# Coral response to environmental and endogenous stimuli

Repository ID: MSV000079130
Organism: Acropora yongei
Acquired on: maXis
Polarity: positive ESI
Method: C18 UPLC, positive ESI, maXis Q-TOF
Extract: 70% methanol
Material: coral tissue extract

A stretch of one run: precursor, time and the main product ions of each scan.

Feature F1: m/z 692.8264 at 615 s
-----
158.965, int 30
201.959, int 16
226.951, int 100
270.999, int 19
336.930, int 37
337.936, int 23
352.899, int 38
354.898, int 18
379.916, int 19
418.780, int 23
420.890, int 24
430.907, int 29
470.932, int 17
472.909, int 20
482.971, int 18
531.471, int 21
540.890, int 27
554.391, int 19
558.882, int 20
620.818, int 18
658.406, int 17
689.525, int 17
-----

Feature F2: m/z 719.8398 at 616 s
-----
107.971, int 19
226.952, int 100
235.906, int 16
242.931, int 16
243.945, int 15
268.969, int 16
310.920, int 13
311.019, int 13
311.932, int 16
333.949, int 16
336.931, int 14
362.928, int 16
365.733, int 16
378.907, int 15
380.952, int 14
398.418, int 14
404.911, int 16
420.867, int 14
430.920, int 14
484.297, int 14
608.887, int 19
677.306, int 14
-----

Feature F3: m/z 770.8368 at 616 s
-----
107.969, int 14
158.961, int 22
184.083, int 15
200.945, int 16
226.950, int 91
226.980, int 15
243.156, int 12
362.927, int 100
363.965, int 17
427.836, int 14
430.914, int 95
431.921, int 26
494.568, int 14
498.902, int 77
500.943, int 14
566.891, int 50
634.881, int 14
635.877, int 24
658.773, int 13
692.838, int 14
702.867, int 17
769.297, int 15
-----

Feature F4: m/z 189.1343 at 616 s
-----
107.085, int 13
108.903, int 7
120.086, int 20
121.074, int 12
131.069, int 12
132.080, int 16
134.096, int 82
134.982, int 5
135.100, int 11
142.172, int 5
145.088, int 32
146.092, int 17
147.165, int 14
148.109, int 30
149.120, int 100
150.127, int 25
151.124, int 11
159.092, int 16
173.107, int 14
174.115, int 17
174.133, int 9
-----

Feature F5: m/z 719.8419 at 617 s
-----
158.967, int 18
178.132, int 14
191.140, int 14
211.200, int 20
225.113, int 15
226.952, int 100
243.941, int 39
294.940, int 15
309.981, int 19
311.935, int 24
362.934, int 16
375.934, int 19
378.918, int 32
393.297, int 15
394.866, int 16
430.858, int 15
447.917, int 19
449.961, int 16
469.921, int 28
624.874, int 16
716.446, int 14
716.782, int 15
-----

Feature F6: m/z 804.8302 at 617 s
-----
158.963, int 34
226.950, int 100
227.947, int 21
242.920, int 19
265.965, int 20
270.979, int 18
294.947, int 16
362.929, int 19
363.912, int 17
378.915, int 34
430.906, int 29
432.914, int 16
467.995, int 18
469.934, int 22
498.902, int 16
566.892, int 30
573.030, int 16
573.162, int 19
624.855, int 23
634.859, int 18
634.919, int 19
650.864, int 21
-----

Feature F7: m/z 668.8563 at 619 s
-----
158.963, int 36
200.952, int 17
226.950, int 100
242.922, int 22
258.920, int 16
270.973, int 25
282.975, int 16
294.964, int 16
309.126, int 17
336.926, int 22
362.930, int 48
394.890, int 32
430.920, int 49
432.918, int 20
464.909, int 22
465.223, int 20
472.898, int 17
563.877, int 16
566.873, int 40
627.315, int 16
640.840, int 18
666.432, int 17
-----

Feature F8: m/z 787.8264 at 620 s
-----
174.956, int 15
200.946, int 26
203.103, int 16
226.951, int 100
226.989, int 14
243.942, int 38
270.979, int 16
294.943, int 21
310.925, int 17
362.923, int 62
378.913, int 39
379.920, int 27
393.299, int 23
430.916, int 26
446.896, int 30
447.905, int 26
448.911, int 26
469.925, int 14
472.924, int 15
582.871, int 15
670.212, int 17
745.152, int 15
-----

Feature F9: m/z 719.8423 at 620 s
-----
145.962, int 14
158.963, int 27
174.932, int 17
226.952, int 100
242.923, int 17
243.939, int 31
244.940, int 16
252.868, int 14
310.929, int 41
351.178, int 13
362.924, int 26
378.909, int 18
379.911, int 20
381.178, int 18
386.460, int 14
393.289, int 15
420.887, int 17
430.913, int 17
489.425, int 15
494.559, int 14
598.849, int 14
650.777, int 18
-----

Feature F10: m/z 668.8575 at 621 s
-----
123.039, int 14
158.964, int 26
200.946, int 26
226.950, int 100
228.954, int 11
229.217, int 14
243.946, int 14
283.259, int 19
313.967, int 16
325.011, int 12
326.901, int 13
362.927, int 22
394.881, int 11
404.918, int 14
420.879, int 15
430.912, int 22
430.967, int 13
465.209, int 15
498.812, int 13
531.461, int 13
566.896, int 13
607.446, int 14
-----

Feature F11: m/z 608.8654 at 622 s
-----
129.987, int 13
135.001, int 15
158.961, int 14
200.953, int 100
226.952, int 49
249.148, int 12
265.958, int 35
270.980, int 31
336.928, int 86
349.297, int 18
362.926, int 23
372.097, int 17
388.850, int 14
393.294, int 15
401.945, int 15
404.910, int 16
430.915, int 19
433.080, int 14
441.127, int 15
472.902, int 22
498.902, int 14
543.318, int 14
-----

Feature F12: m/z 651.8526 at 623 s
-----
135.001, int 12
158.963, int 27
175.954, int 15
200.950, int 19
216.923, int 14
226.952, int 100
242.948, int 13
243.939, int 19
270.970, int 11
294.937, int 16
303.165, int 12
314.870, int 13
325.123, int 11
336.925, int 11
362.929, int 16
375.321, int 11
375.927, int 12
400.868, int 11
401.934, int 15
404.906, int 13
497.280, int 11
539.816, int 12
-----

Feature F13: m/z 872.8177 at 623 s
-----
216.924, int 15
226.950, int 100
227.956, int 15
242.920, int 18
265.962, int 18
362.931, int 54
379.927, int 14
404.919, int 13
430.909, int 19
445.980, int 13
461.893, int 18
498.903, int 32
566.899, int 18
597.881, int 18
598.865, int 31
599.873, int 15
602.181, int 13
634.872, int 13
669.817, int 16
702.843, int 13
734.823, int 14
736.815, int 16
-----

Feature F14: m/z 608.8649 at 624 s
-----
85.973, int 12
129.982, int 9
133.102, int 12
158.958, int 12
181.082, int 9
200.951, int 100
203.952, int 10
221.980, int 10
226.951, int 45
259.141, int 8
265.964, int 16
268.937, int 9
270.979, int 15
287.131, int 8
316.224, int 11
326.894, int 11
404.902, int 10
446.905, int 9
450.847, int 8
498.901, int 11
606.824, int 12
607.265, int 9
-----

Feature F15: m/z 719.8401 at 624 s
-----
129.987, int 21
158.963, int 29
174.953, int 17
226.949, int 100
242.922, int 26
243.940, int 34
246.000, int 18
264.991, int 17
265.967, int 18
308.895, int 20
310.931, int 27
336.921, int 20
362.926, int 36
378.917, int 19
379.919, int 21
396.865, int 18
406.321, int 18
420.879, int 25
430.922, int 19
446.018, int 21
606.902, int 17
649.595, int 20
-----

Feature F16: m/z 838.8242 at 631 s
-----
147.008, int 9
158.963, int 20
173.077, int 8
176.970, int 10
226.951, int 100
294.943, int 21
310.917, int 9
311.925, int 9
362.926, int 90
363.922, int 18
411.157, int 8
430.911, int 84
492.888, int 10
497.218, int 9
498.900, int 35
500.944, int 8
582.060, int 10
634.896, int 8
637.841, int 8
702.980, int 8
752.100, int 9
816.897, int 8
-----

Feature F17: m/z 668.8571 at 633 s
-----
150.127, int 13
158.968, int 11
226.952, int 100
228.949, int 12
243.936, int 16
268.965, int 13
281.925, int 11
299.118, int 12
326.891, int 15
362.922, int 37
363.935, int 13
379.912, int 12
402.939, int 12
420.891, int 14
423.193, int 12
430.928, int 27
462.882, int 15
491.140, int 12
498.889, int 17
566.898, int 23
599.410, int 12
634.899, int 12
-----

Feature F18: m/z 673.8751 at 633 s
-----
129.996, int 21
150.130, int 17
158.956, int 16
200.952, int 98
216.919, int 15
226.951, int 55
242.933, int 21
243.945, int 15
265.963, int 68
267.964, int 20
281.100, int 18
329.241, int 16
334.920, int 16
336.927, int 100
352.909, int 26
362.918, int 42
378.916, int 23
393.302, int 16
401.937, int 18
404.924, int 21
472.911, int 17
671.369, int 15
-----

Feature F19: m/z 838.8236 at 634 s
-----
150.125, int 9
158.963, int 12
173.082, int 9
206.143, int 9
218.916, int 10
226.949, int 81
227.965, int 9
294.940, int 17
362.926, int 86
379.911, int 9
430.913, int 100
431.910, int 14
432.912, int 14
495.857, int 8
498.899, int 30
500.914, int 9
566.888, int 21
567.894, int 9
568.898, int 9
701.419, int 9
702.859, int 11
770.838, int 9
-----

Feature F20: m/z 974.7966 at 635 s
-----
226.952, int 50
232.892, int 10
265.955, int 10
265.977, int 11
294.936, int 16
362.928, int 32
363.924, int 21
393.306, int 11
404.915, int 10
430.914, int 100
498.902, int 33
499.889, int 11
548.013, int 10
566.891, int 49
567.888, int 10
606.898, int 11
634.877, int 30
692.823, int 11
702.862, int 19
770.845, int 19
782.090, int 12
906.823, int 12
-----

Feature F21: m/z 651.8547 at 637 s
-----
138.916, int 20
158.961, int 34
174.943, int 16
200.951, int 28
216.927, int 23
226.951, int 100
242.922, int 19
243.947, int 33
260.931, int 16
263.138, int 17
265.962, int 16
294.933, int 19
308.955, int 18
332.938, int 17
336.929, int 26
339.033, int 17
362.940, int 18
378.914, int 16
379.116, int 17
382.947, int 17
447.924, int 18
581.272, int 18
-----

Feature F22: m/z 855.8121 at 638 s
-----
107.964, int 16
200.959, int 19
226.949, int 100
362.933, int 29
379.926, int 16
381.304, int 15
413.856, int 15
420.890, int 15
447.901, int 20
514.882, int 21
514.924, int 16
537.888, int 17
566.895, int 21
582.870, int 27
583.871, int 34
634.890, int 22
651.856, int 19
652.870, int 16
717.462, int 17
718.945, int 16
741.884, int 18
749.982, int 20
-----

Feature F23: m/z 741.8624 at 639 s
-----
158.963, int 14
200.950, int 53
226.951, int 100
265.965, int 34
268.938, int 18
294.935, int 33
304.892, int 14
311.144, int 15
328.890, int 14
336.925, int 53
337.927, int 25
386.244, int 14
401.940, int 17
404.909, int 24
417.801, int 15
457.109, int 15
470.822, int 16
472.892, int 28
566.889, int 14
632.893, int 14
703.823, int 15
738.408, int 14
-----

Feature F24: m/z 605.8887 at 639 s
-----
129.986, int 37
132.985, int 16
135.003, int 14
158.958, int 17
177.089, int 21
180.038, int 17
197.974, int 16
200.951, int 100
221.980, int 16
226.953, int 43
243.938, int 16
265.960, int 38
267.953, int 14
268.938, int 15
311.921, int 18
336.919, int 35
349.177, int 17
352.893, int 16
362.927, int 14
430.899, int 17
469.327, int 15
507.292, int 15
-----

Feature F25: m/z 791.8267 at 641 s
-----
158.964, int 37
226.951, int 100
227.059, int 15
265.962, int 17
353.259, int 18
362.929, int 26
378.919, int 17
379.912, int 17
406.936, int 24
430.915, int 21
469.913, int 18
470.927, int 20
520.090, int 20
540.880, int 20
600.824, int 18
610.911, int 21
613.392, int 17
634.905, int 19
676.856, int 16
702.882, int 29
720.848, int 18
770.880, int 21
-----

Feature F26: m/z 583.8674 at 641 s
-----
107.968, int 17
123.037, int 13
146.095, int 15
158.963, int 21
197.974, int 17
198.955, int 18
200.956, int 13
216.919, int 12
226.951, int 100
228.958, int 11
239.126, int 10
243.942, int 29
244.990, int 13
258.917, int 14
265.955, int 15
283.223, int 13
289.094, int 15
301.145, int 12
387.220, int 13
407.325, int 13
420.247, int 17
527.427, int 14
-----

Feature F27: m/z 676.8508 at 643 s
-----
158.963, int 33
200.949, int 47
226.954, int 43
242.922, int 18
249.164, int 22
265.966, int 34
270.982, int 38
321.256, int 26
336.926, int 100
337.998, int 20
362.932, int 20
397.211, int 17
401.935, int 18
404.910, int 74
406.946, int 16
438.198, int 22
447.912, int 21
448.902, int 16
472.902, int 27
498.903, int 16
541.812, int 18
605.507, int 20
-----

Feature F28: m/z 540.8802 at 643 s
-----
129.986, int 15
135.003, int 32
158.963, int 20
159.047, int 7
162.057, int 11
163.136, int 15
179.066, int 13
197.978, int 13
200.951, int 100
201.945, int 10
226.954, int 15
228.967, int 8
239.961, int 12
242.933, int 12
243.945, int 7
265.974, int 13
270.975, int 10
294.937, int 9
299.314, int 12
534.789, int 14
538.574, int 9
539.272, int 8
-----

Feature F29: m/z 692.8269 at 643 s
-----
158.960, int 15
200.951, int 49
216.919, int 46
217.940, int 15
223.135, int 16
226.952, int 100
247.098, int 18
268.936, int 20
284.910, int 18
294.933, int 21
297.097, int 17
336.921, int 42
337.923, int 16
352.881, int 21
362.922, int 21
364.935, int 16
379.908, int 15
420.889, int 14
430.925, int 16
434.890, int 19
558.495, int 18
638.827, int 18
-----

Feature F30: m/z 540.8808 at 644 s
-----
129.985, int 12
132.981, int 15
135.002, int 25
158.964, int 14
197.974, int 11
200.952, int 100
201.960, int 11
202.958, int 13
211.134, int 14
226.949, int 26
227.956, int 15
230.935, int 13
265.964, int 35
268.933, int 11
270.985, int 15
271.098, int 12
299.228, int 12
310.928, int 16
346.243, int 13
362.922, int 14
485.213, int 13
489.809, int 16
-----

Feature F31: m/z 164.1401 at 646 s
-----
105.068, int 5
106.064, int 4
107.075, int 4
108.079, int 6
118.066, int 4
120.081, int 21
121.089, int 8
123.097, int 4
132.080, int 4
134.097, int 74
135.103, int 100
136.109, int 7
145.089, int 6
146.093, int 5
148.113, int 16
149.120, int 17
149.146, int 4
150.123, int 4
151.126, int 5
153.077, int 4
162.128, int 5
164.142, int 15
-----

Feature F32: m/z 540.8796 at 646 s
-----
107.967, int 10
129.987, int 15
158.968, int 27
159.969, int 16
160.970, int 11
165.186, int 16
200.951, int 100
207.133, int 12
226.954, int 17
263.258, int 10
265.956, int 15
266.966, int 14
268.972, int 11
270.983, int 14
283.256, int 15
294.939, int 11
340.163, int 12
347.158, int 13
351.003, int 12
393.234, int 11
445.216, int 15
473.392, int 11
-----

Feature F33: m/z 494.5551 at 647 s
-----
158.965, int 100
184.885, int 41
226.949, int 43
234.992, int 56
242.287, int 41
243.286, int 46
251.158, int 45
263.157, int 48
313.117, int 52
315.230, int 73
330.686, int 64
336.221, int 70
349.047, int 48
352.880, int 40
367.122, int 40
380.081, int 58
385.169, int 42
385.232, int 46
403.213, int 46
408.240, int 35
491.293, int 42
492.546, int 38
-----

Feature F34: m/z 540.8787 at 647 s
-----
129.980, int 28
135.001, int 31
158.966, int 17
181.084, int 23
184.888, int 9
197.982, int 11
198.991, int 17
200.952, int 100
216.921, int 12
226.948, int 14
230.925, int 14
242.935, int 17
252.877, int 12
265.969, int 22
266.967, int 12
273.132, int 12
320.866, int 10
336.918, int 10
375.968, int 9
429.260, int 12
517.278, int 10
538.290, int 10
-----

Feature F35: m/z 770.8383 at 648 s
-----
106.947, int 4
158.962, int 7
200.955, int 4
226.950, int 100
227.954, int 6
228.948, int 5
294.938, int 25
362.927, int 52
363.360, int 4
363.926, int 9
364.932, int 5
430.913, int 38
431.237, int 4
431.914, int 5
494.558, int 4
498.902, int 10
542.852, int 5
562.719, int 5
566.896, int 5
608.903, int 4
704.889, int 6
767.573, int 4
-----

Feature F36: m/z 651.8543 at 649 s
-----
57.905, int 18
129.982, int 15
158.961, int 53
174.943, int 15
200.953, int 15
222.116, int 18
226.949, int 100
242.926, int 39
244.974, int 19
265.959, int 27
270.974, int 16
289.166, int 22
294.942, int 15
298.920, int 18
336.920, int 23
341.158, int 18
362.913, int 15
383.144, int 15
462.867, int 17
464.899, int 19
531.836, int 16
587.429, int 24
-----

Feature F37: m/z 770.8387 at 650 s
-----
90.980, int 4
158.963, int 8
226.950, int 100
227.954, int 9
294.938, int 19
343.072, int 4
362.925, int 68
364.927, int 4
364.979, int 5
365.934, int 4
398.909, int 4
430.912, int 43
431.910, int 7
433.904, int 4
474.353, int 4
532.185, int 4
565.191, int 5
566.893, int 15
634.051, int 5
636.227, int 4
636.898, int 4
703.860, int 4
-----

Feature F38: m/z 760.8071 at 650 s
-----
129.988, int 13
158.966, int 19
184.066, int 15
200.951, int 27
216.923, int 16
218.916, int 12
226.948, int 100
265.965, int 19
281.931, int 16
294.935, int 18
302.932, int 17
336.926, int 18
352.895, int 29
354.928, int 15
362.927, int 47
404.918, int 13
421.898, int 19
486.914, int 16
488.162, int 13
502.863, int 17
694.614, int 14
743.055, int 17
-----

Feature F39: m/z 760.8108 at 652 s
-----
158.968, int 17
200.951, int 47
216.925, int 29
226.952, int 100
243.941, int 17
268.941, int 17
284.917, int 22
310.938, int 22
326.898, int 19
333.941, int 30
336.923, int 17
417.953, int 18
420.883, int 26
422.968, int 19
430.910, int 26
469.911, int 20
490.848, int 18
494.550, int 25
529.453, int 18
533.362, int 19
608.875, int 20
758.576, int 24
-----

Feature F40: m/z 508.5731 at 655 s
-----
122.960, int 59
123.837, int 51
129.984, int 69
133.100, int 71
158.963, int 100
165.065, int 69
226.953, int 71
238.904, int 40
239.967, int 56
243.935, int 64
247.964, int 74
257.302, int 79
289.043, int 44
295.193, int 82
298.907, int 28
349.163, int 49
367.180, int 41
419.047, int 54
477.288, int 64
506.200, int 54
506.280, int 42
-----

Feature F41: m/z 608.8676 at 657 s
-----
106.952, int 13
129.985, int 14
138.031, int 12
151.065, int 16
158.966, int 51
174.935, int 16
200.951, int 100
201.957, int 13
226.951, int 68
239.962, int 14
243.938, int 23
265.963, int 21
270.970, int 14
294.930, int 12
299.190, int 13
336.927, int 42
359.167, int 13
362.956, int 12
366.906, int 12
438.197, int 13
524.862, int 13
539.299, int 16
-----

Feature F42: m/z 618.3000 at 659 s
-----
148.003, int 13
158.961, int 19
200.956, int 16
201.959, int 12
226.949, int 30
265.964, int 21
298.918, int 13
315.055, int 12
316.054, int 19
333.072, int 43
334.076, int 22
335.066, int 20
336.926, int 15
356.114, int 12
401.926, int 14
404.902, int 12
430.916, int 14
521.220, int 100
522.223, int 13
523.227, int 52
524.234, int 14
585.387, int 13
-----

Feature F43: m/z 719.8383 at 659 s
-----
129.989, int 18
135.003, int 13
200.950, int 15
226.949, int 100
242.923, int 15
242.948, int 17
243.939, int 16
265.975, int 16
294.942, int 38
298.244, int 15
310.903, int 13
311.930, int 25
349.163, int 18
362.930, int 45
378.913, int 19
379.930, int 13
420.887, int 16
430.915, int 19
472.902, int 13
514.883, int 16
517.161, int 14
601.184, int 15
-----

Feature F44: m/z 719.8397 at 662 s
-----
158.960, int 21
193.118, int 20
200.958, int 37
226.952, int 100
242.920, int 18
243.941, int 57
244.978, int 23
307.956, int 22
310.917, int 18
312.178, int 20
336.931, int 22
363.922, int 22
378.908, int 29
379.926, int 24
394.293, int 18
430.920, int 18
441.939, int 18
492.698, int 22
500.909, int 18
502.871, int 19
525.263, int 19
567.883, int 20
-----

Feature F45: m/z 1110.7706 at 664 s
-----
218.916, int 20
226.950, int 100
334.931, int 23
362.937, int 32
394.296, int 18
430.909, int 30
446.884, int 21
488.870, int 17
498.901, int 27
501.910, int 20
566.884, int 18
577.517, int 19
634.880, int 31
635.892, int 16
702.862, int 66
713.445, int 16
769.865, int 16
770.842, int 43
771.850, int 16
784.969, int 21
838.857, int 26
906.834, int 17
-----

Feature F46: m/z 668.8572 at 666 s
-----
158.965, int 13
159.971, int 17
226.951, int 100
227.958, int 12
240.198, int 14
243.939, int 15
270.979, int 15
294.939, int 17
326.887, int 14
336.926, int 12
362.922, int 51
394.913, int 13
395.974, int 12
427.050, int 13
430.914, int 41
466.223, int 16
498.888, int 12
556.868, int 13
566.884, int 29
567.878, int 12
634.884, int 21
641.813, int 15
-----

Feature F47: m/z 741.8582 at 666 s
-----
129.988, int 20
136.004, int 20
158.965, int 68
167.007, int 19
200.952, int 44
226.949, int 75
243.948, int 19
265.963, int 100
266.964, int 36
268.972, int 20
333.957, int 18
336.928, int 60
362.925, int 31
378.942, int 23
382.254, int 21
402.931, int 17
404.913, int 21
430.912, int 38
432.931, int 27
437.173, int 23
472.911, int 41
540.896, int 23
-----

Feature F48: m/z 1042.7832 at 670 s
-----
158.965, int 20
203.066, int 16
226.950, int 46
227.953, int 27
228.949, int 17
294.942, int 16
430.910, int 100
431.913, int 19
432.695, int 17
447.886, int 17
463.910, int 16
474.952, int 18
498.903, int 71
499.907, int 16
566.889, int 34
567.888, int 25
579.930, int 17
634.876, int 61
702.863, int 67
770.854, int 16
838.949, int 16
854.032, int 18
-----

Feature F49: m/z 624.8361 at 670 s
-----
134.999, int 30
158.961, int 31
198.992, int 24
199.129, int 22
216.922, int 26
217.922, int 24
226.953, int 100
264.946, int 27
276.932, int 19
294.947, int 23
309.287, int 22
336.932, int 45
338.968, int 24
352.899, int 26
358.360, int 25
367.890, int 19
393.286, int 21
434.900, int 30
524.839, int 19
602.899, int 24
603.500, int 20
618.791, int 24
-----

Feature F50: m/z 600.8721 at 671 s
-----
158.963, int 40
226.951, int 100
260.871, int 14
270.983, int 12
294.930, int 11
294.974, int 13
311.932, int 16
326.920, int 11
362.927, int 20
362.986, int 12
363.923, int 12
430.912, int 42
430.955, int 11
430.987, int 12
437.180, int 11
465.209, int 13
498.905, int 29
511.412, int 11
539.410, int 13
558.837, int 11
570.860, int 11
598.341, int 14
-----

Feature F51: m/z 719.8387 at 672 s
-----
109.971, int 15
158.961, int 15
226.950, int 100
242.926, int 22
243.940, int 29
265.958, int 13
294.938, int 14
354.797, int 16
362.915, int 30
378.906, int 19
401.945, int 15
402.970, int 14
430.916, int 24
447.911, int 14
464.874, int 15
465.943, int 14
472.897, int 27
542.946, int 16
559.900, int 13
583.852, int 14
604.140, int 14
717.504, int 15
-----

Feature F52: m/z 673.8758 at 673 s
-----
56.046, int 20
129.984, int 22
158.964, int 17
174.938, int 19
200.954, int 100
203.066, int 18
226.951, int 65
233.914, int 22
263.206, int 17
265.960, int 52
267.964, int 17
294.939, int 20
310.929, int 21
336.928, int 38
362.925, int 24
394.306, int 19
401.940, int 30
404.911, int 18
420.352, int 19
469.921, int 19
615.573, int 20
641.429, int 19
-----

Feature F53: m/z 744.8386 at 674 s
-----
115.090, int 17
132.985, int 16
145.970, int 17
226.952, int 100
265.964, int 18
336.926, int 28
340.042, int 22
362.931, int 39
401.939, int 43
404.913, int 70
405.015, int 18
405.920, int 18
430.906, int 31
469.929, int 20
472.896, int 47
474.927, int 27
487.429, int 17
540.893, int 53
547.026, int 19
608.865, int 37
608.910, int 19
638.892, int 18
-----

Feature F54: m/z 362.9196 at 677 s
-----
90.976, int 33
149.114, int 10
158.963, int 100
179.105, int 11
210.215, int 13
215.119, int 8
221.112, int 10
225.006, int 18
226.952, int 24
230.061, int 23
232.060, int 5
233.059, int 9
240.056, int 18
242.055, int 9
243.072, int 8
280.109, int 8
322.244, int 11
346.202, int 12
346.227, int 9
359.928, int 8
359.955, int 6
361.172, int 9
-----

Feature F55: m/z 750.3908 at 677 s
-----
158.969, int 20
226.946, int 45
258.958, int 21
286.110, int 21
324.125, int 19
328.097, int 21
346.113, int 24
362.911, int 19
362.951, int 27
370.191, int 21
393.289, int 30
404.909, int 21
420.891, int 19
570.861, int 19
588.810, int 23
678.496, int 23
709.381, int 100
709.908, int 24
710.382, int 71
711.376, int 85
712.394, int 45
713.377, int 19
-----

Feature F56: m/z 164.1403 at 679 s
-----
93.067, int 10
94.061, int 7
103.054, int 7
106.068, int 5
107.073, int 7
108.082, int 8
119.072, int 14
120.082, int 21
121.086, int 20
123.056, int 6
123.963, int 8
133.094, int 8
134.096, int 37
134.989, int 7
135.104, int 100
136.104, int 25
138.089, int 7
146.094, int 5
148.113, int 35
149.121, int 30
150.123, int 9
164.142, int 29
-----

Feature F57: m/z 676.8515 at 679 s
-----
158.969, int 42
200.953, int 32
226.951, int 87
227.955, int 15
265.959, int 24
270.977, int 15
306.900, int 18
336.929, int 100
347.168, int 22
354.897, int 18
401.935, int 29
404.915, int 53
430.906, int 21
469.919, int 20
470.943, int 15
472.899, int 55
515.890, int 18
537.902, int 15
540.873, int 18
601.846, int 17
608.875, int 15
673.321, int 16
-----

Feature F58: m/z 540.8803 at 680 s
-----
129.987, int 38
135.004, int 40
149.097, int 15
158.968, int 25
186.996, int 16
197.987, int 15
200.952, int 100
226.953, int 27
233.156, int 16
242.951, int 18
249.917, int 15
257.151, int 26
265.954, int 19
266.964, int 22
268.971, int 17
270.975, int 16
329.085, int 15
405.126, int 18
496.361, int 18
538.276, int 17
538.600, int 23
539.271, int 17
-----

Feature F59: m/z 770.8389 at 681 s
-----
158.965, int 5
220.819, int 4
226.951, int 100
228.956, int 7
245.065, int 4
262.148, int 3
294.939, int 24
361.399, int 4
362.927, int 56
363.913, int 4
364.926, int 5
365.934, int 4
368.034, int 3
420.885, int 3
429.995, int 4
430.911, int 35
431.905, int 4
439.122, int 3
498.895, int 5
499.909, int 4
566.883, int 7
567.922, int 3
-----

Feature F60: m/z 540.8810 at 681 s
-----
106.953, int 15
129.988, int 19
130.994, int 9
135.003, int 24
158.964, int 20
197.977, int 15
199.978, int 11
200.951, int 100
202.953, int 15
226.952, int 29
242.935, int 16
265.964, int 17
270.975, int 20
274.951, int 10
315.004, int 12
321.194, int 12
336.948, int 10
368.164, int 16
405.086, int 11
405.190, int 8
507.817, int 13
539.352, int 10
-----

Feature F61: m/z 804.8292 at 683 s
-----
158.965, int 27
178.118, int 18
226.948, int 100
294.936, int 21
300.899, int 21
362.925, int 71
416.176, int 22
430.913, int 35
431.924, int 26
462.859, int 19
498.899, int 51
507.894, int 20
530.974, int 17
533.036, int 17
538.513, int 19
540.908, int 17
566.888, int 22
599.872, int 16
634.843, int 16
634.881, int 17
702.861, int 28
770.863, int 22
-----

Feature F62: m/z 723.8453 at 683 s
-----
158.961, int 16
174.075, int 16
200.950, int 16
201.958, int 18
226.954, int 100
265.964, int 16
294.943, int 15
336.927, int 17
338.967, int 15
352.892, int 19
363.934, int 15
385.174, int 18
386.835, int 15
420.896, int 21
465.196, int 16
469.927, int 22
472.889, int 21
498.917, int 18
540.878, int 24
685.437, int 15
710.386, int 15
721.513, int 17
-----

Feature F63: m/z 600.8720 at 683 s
-----
150.120, int 9
158.958, int 15
181.087, int 13
226.950, int 100
240.963, int 9
294.937, int 16
321.159, int 11
326.901, int 9
328.021, int 12
337.101, int 10
350.939, int 11
362.922, int 28
379.911, int 12
401.948, int 11
419.113, int 10
430.910, int 30
431.916, int 11
498.909, int 18
529.371, int 9
530.869, int 11
566.886, int 9
599.239, int 9
-----
